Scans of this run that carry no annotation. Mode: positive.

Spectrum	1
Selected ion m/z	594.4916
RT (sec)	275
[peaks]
577.2321 -- 100, 578.2228 -- 26, 575.2438 -- 12, 576.7703 -- 4

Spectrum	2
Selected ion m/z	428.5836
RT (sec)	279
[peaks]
413.2193 -- 100, 410.2661 -- 38, 412.2353 -- 29, 414.2055 -- 19, 368.1931 -- 15, 193.0547 -- 11
411.1584 -- 10, 206.1072 -- 10, 378.2098 -- 9, 169.0842 -- 8, 392.1507 -- 8, 150.1522 -- 8
409.1155 -- 7, 340.9916 -- 7

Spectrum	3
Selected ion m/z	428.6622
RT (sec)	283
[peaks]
412.2705 -- 100, 410.2333 -- 76, 413.2473 -- 29, 411.0964 -- 26, 415.0931 -- 25, 414.2515 -- 24
409.1583 -- 21, 382.0666 -- 21, 235.0602 -- 15, 181.0996 -- 14, 211.1175 -- 14, 409.3991 -- 13
394.2383 -- 12, 397.2719 -- 12

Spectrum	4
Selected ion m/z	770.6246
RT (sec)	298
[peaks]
753.3181 -- 100, 754.3494 -- 22, 527.1137 -- 14, 735.1818 -- 10, 752.8951 -- 9, 751.8759 -- 9
751.0923 -- 7, 734.0784 -- 6, 528.0093 -- 6, 283.0970 -- 6, 752.5504 -- 5, 528.9047 -- 5
752.1351 -- 5, 666.8970 -- 4

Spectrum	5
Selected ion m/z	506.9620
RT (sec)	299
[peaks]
264.9971 -- 100, 265.9904 -- 16, 490.1683 -- 11, 489.0564 -- 8, 256.3033 -- 6, 381.0075 -- 6
488.1570 -- 5, 489.2416 -- 5

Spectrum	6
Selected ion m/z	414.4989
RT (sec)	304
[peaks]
396.2507 -- 100, 398.0778 -- 37, 395.1882 -- 37, 397.1018 -- 35, 169.1449 -- 26, 126.1179 -- 26
211.1898 -- 24, 343.1830 -- 22, 225.1457 -- 22, 182.0053 -- 22, 206.1616 -- 20, 349.9691 -- 19
394.7148 -- 19, 398.2238 -- 18

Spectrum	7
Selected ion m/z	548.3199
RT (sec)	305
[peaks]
530.1823 -- 100, 531.2916 -- 33, 533.2241 -- 28, 226.9529 -- 26, 531.9040 -- 24, 418.1936 -- 17
294.0769 -- 15, 227.1152 -- 14, 310.0341 -- 13, 274.0326 -- 12, 410.3657 -- 11, 504.0509 -- 11
343.0400 -- 10, 374.2025 -- 10

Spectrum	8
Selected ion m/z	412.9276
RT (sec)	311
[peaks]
397.2558 -- 100, 396.2202 -- 63, 394.2450 -- 48, 410.2746 -- 32, 398.2744 -- 30, 250.9926 -- 19
343.1240 -- 17, 395.2827 -- 15, 227.1091 -- 10, 249.0502 -- 10, 206.2054 -- 10, 324.2377 -- 9
411.1828 -- 9, 342.1945 -- 9

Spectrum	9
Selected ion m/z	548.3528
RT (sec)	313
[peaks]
533.1614 -- 100, 529.1376 -- 44, 530.1447 -- 43, 531.9420 -- 38, 531.1158 -- 32, 529.8984 -- 21
369.0775 -- 21, 485.1867 -- 20, 470.0788 -- 19, 310.0128 -- 18, 485.9871 -- 18, 502.1473 -- 17
487.0479 -- 17, 513.1628 -- 17

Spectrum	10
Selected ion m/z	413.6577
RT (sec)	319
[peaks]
271.1353 -- 100, 396.2717 -- 63, 399.3238 -- 31, 398.1953 -- 26, 394.1678 -- 24, 397.1794 -- 22
343.1477 -- 21, 343.3216 -- 15, 253.0728 -- 15, 388.2095 -- 15, 398.4249 -- 13, 272.0616 -- 12
234.9848 -- 12, 396.4212 -- 10

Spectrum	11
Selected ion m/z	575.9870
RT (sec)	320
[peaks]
574.2959 -- 100, 414.2888 -- 39, 412.3137 -- 32, 558.3192 -- 23, 413.2939 -- 17, 415.3074 -- 10
559.3265 -- 10, 394.2855 -- 6

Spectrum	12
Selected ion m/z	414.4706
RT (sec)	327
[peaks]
412.2632 -- 100, 370.3027 -- 66, 398.1925 -- 29, 396.2318 -- 22, 395.1617 -- 19, 343.2868 -- 19
394.2525 -- 18, 397.0455 -- 18, 253.0867 -- 16, 371.1542 -- 11, 342.3522 -- 11, 371.3641 -- 10
397.2408 -- 10, 399.1722 -- 10

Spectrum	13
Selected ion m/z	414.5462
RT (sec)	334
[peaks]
412.2983 -- 100, 396.2794 -- 95, 161.0942 -- 29, 397.3263 -- 20, 126.0721 -- 19, 295.1155 -- 12
159.0810 -- 11, 370.1976 -- 10, 287.1449 -- 10, 384.2503 -- 9, 225.1824 -- 9, 201.1642 -- 9
394.1972 -- 9, 141.0991 -- 8

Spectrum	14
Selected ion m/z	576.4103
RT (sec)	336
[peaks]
378.2845 -- 100, 558.2932 -- 73, 379.3004 -- 31, 414.2775 -- 29, 396.2806 -- 24, 559.2829 -- 23
415.2652 -- 7, 560.2797 -- 7, 398.2605 -- 7, 397.3779 -- 7, 416.3306 -- 6, 380.2762 -- 5

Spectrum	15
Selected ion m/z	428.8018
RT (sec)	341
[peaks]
412.2623 -- 100, 410.2527 -- 66, 411.2340 -- 28, 409.2228 -- 17, 206.1947 -- 10, 383.1791 -- 10
393.1699 -- 7, 249.0415 -- 7, 400.2889 -- 6, 384.0914 -- 5, 397.0002 -- 5, 409.8132 -- 5
375.2905 -- 5, 300.1251 -- 5

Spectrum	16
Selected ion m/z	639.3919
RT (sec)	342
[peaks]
621.2094 -- 100, 622.1072 -- 35, 486.1120 -- 27, 460.1398 -- 16, 487.1461 -- 15, 351.0822 -- 13
434.0897 -- 11, 623.1258 -- 7, 619.9748 -- 5, 515.1358 -- 5, 602.2217 -- 5, 504.0822 -- 5
578.2875 -- 4

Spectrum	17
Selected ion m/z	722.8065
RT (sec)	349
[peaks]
560.3397 -- 100, 398.3230 -- 41, 561.3045 -- 34, 399.3206 -- 17, 380.3397 -- 10, 562.2900 -- 5

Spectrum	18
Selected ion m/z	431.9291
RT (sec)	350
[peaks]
412.2615 -- 100, 413.2433 -- 34, 430.3262 -- 22, 414.1679 -- 21, 394.2352 -- 18, 386.2379 -- 13
225.1336 -- 11, 370.2867 -- 10, 384.2581 -- 9, 395.1637 -- 9, 382.2826 -- 9, 411.9022 -- 9
400.2705 -- 8, 314.0983 -- 8

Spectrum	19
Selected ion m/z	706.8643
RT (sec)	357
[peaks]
560.3480 -- 100, 561.3469 -- 49, 398.2983 -- 30, 562.3495 -- 10

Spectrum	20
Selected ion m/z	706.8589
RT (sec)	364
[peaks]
560.3580 -- 100, 561.3494 -- 40, 398.3414 -- 30, 562.3281 -- 9, 399.3146 -- 6, 380.3283 -- 4

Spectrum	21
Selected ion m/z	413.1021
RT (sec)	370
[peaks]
396.3168 -- 100, 382.2967 -- 27, 397.2998 -- 22, 394.2738 -- 22, 395.2312 -- 15, 251.1295 -- 12
209.1005 -- 9, 269.1360 -- 9, 126.1080 -- 9, 343.2557 -- 9, 383.3495 -- 8, 187.0866 -- 7
145.0850 -- 7, 173.0980 -- 7

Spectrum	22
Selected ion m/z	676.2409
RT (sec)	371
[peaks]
658.0584 -- 100, 574.0389 -- 46, 657.2534 -- 41, 659.0636 -- 41, 641.0766 -- 40, 674.3947 -- 39
403.9363 -- 31, 639.9935 -- 28, 656.0869 -- 25, 574.9747 -- 20, 419.9199 -- 18, 557.0120 -- 17
630.0880 -- 17, 599.9993 -- 16

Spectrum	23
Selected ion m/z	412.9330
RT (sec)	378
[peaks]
396.2958 -- 100, 397.2960 -- 69, 410.2441 -- 46, 267.1381 -- 28, 173.0887 -- 17, 398.3184 -- 12
395.2653 -- 11, 394.2414 -- 11, 209.1311 -- 10, 411.2799 -- 7, 206.1837 -- 7, 382.1634 -- 7
207.1493 -- 5, 175.0954 -- 5

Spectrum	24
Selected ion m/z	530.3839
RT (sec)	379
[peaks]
398.2358 -- 100, 511.1623 -- 93, 514.2334 -- 69, 512.1077 -- 62, 513.1396 -- 54, 399.3478 -- 47
461.1399 -- 21, 375.0462 -- 19, 380.3128 -- 19, 515.2693 -- 18, 273.0023 -- 18, 454.0063 -- 17
500.2378 -- 17, 398.4102 -- 17

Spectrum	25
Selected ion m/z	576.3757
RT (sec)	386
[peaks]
559.2509 -- 100, 544.3010 -- 92, 558.2737 -- 84, 204.1689 -- 47, 433.2249 -- 28, 545.2740 -- 20
271.1648 -- 18, 560.3035 -- 17, 397.2406 -- 16, 557.2065 -- 16, 205.1502 -- 16, 516.3112 -- 15
412.2607 -- 12, 542.3000 -- 11

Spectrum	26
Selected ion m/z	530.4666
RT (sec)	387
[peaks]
511.2035 -- 100, 514.1946 -- 98, 513.1488 -- 97, 512.2865 -- 81, 398.3410 -- 76, 511.9369 -- 51
471.0434 -- 45, 380.2640 -- 44, 484.2926 -- 44, 472.2331 -- 35, 496.2640 -- 35, 510.5605 -- 31
499.0630 -- 31, 383.1450 -- 29

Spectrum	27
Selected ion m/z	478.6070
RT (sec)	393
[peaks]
380.3083 -- 100, 398.3115 -- 44, 381.3139 -- 29, 399.3212 -- 15

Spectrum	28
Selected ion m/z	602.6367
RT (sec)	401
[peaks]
398.2935 -- 100, 542.3169 -- 81, 399.2464 -- 22, 543.3361 -- 21, 380.2914 -- 16, 544.3152 -- 5
381.3340 -- 5, 366.2760 -- 5

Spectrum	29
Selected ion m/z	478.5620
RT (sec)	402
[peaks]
380.2981 -- 100, 398.3023 -- 63, 381.3175 -- 29, 399.2664 -- 21, 462.1201 -- 16, 460.2237 -- 13
461.1162 -- 12, 459.2640 -- 10, 312.8614 -- 9, 379.2732 -- 7, 442.9903 -- 5, 382.3223 -- 5
423.2129 -- 5, 449.9383 -- 4

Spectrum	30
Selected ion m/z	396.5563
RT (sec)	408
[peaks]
166.1638 -- 100, 157.0222 -- 90, 327.2150 -- 72, 152.0923 -- 62, 164.1656 -- 54, 380.2415 -- 54
382.2992 -- 51, 381.1682 -- 50, 143.1063 -- 46, 159.0979 -- 44, 197.1093 -- 43, 133.0972 -- 40
253.1729 -- 36, 129.0804 -- 30

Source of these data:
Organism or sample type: Fungi
Acquired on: amaZon X
Preparation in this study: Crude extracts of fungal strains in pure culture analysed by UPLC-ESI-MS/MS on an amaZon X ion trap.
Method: UPLC-ESI-MS/MS, amaZon X
Material: crude extract of pure fungal culture
Setting: root endosphere isolate
Data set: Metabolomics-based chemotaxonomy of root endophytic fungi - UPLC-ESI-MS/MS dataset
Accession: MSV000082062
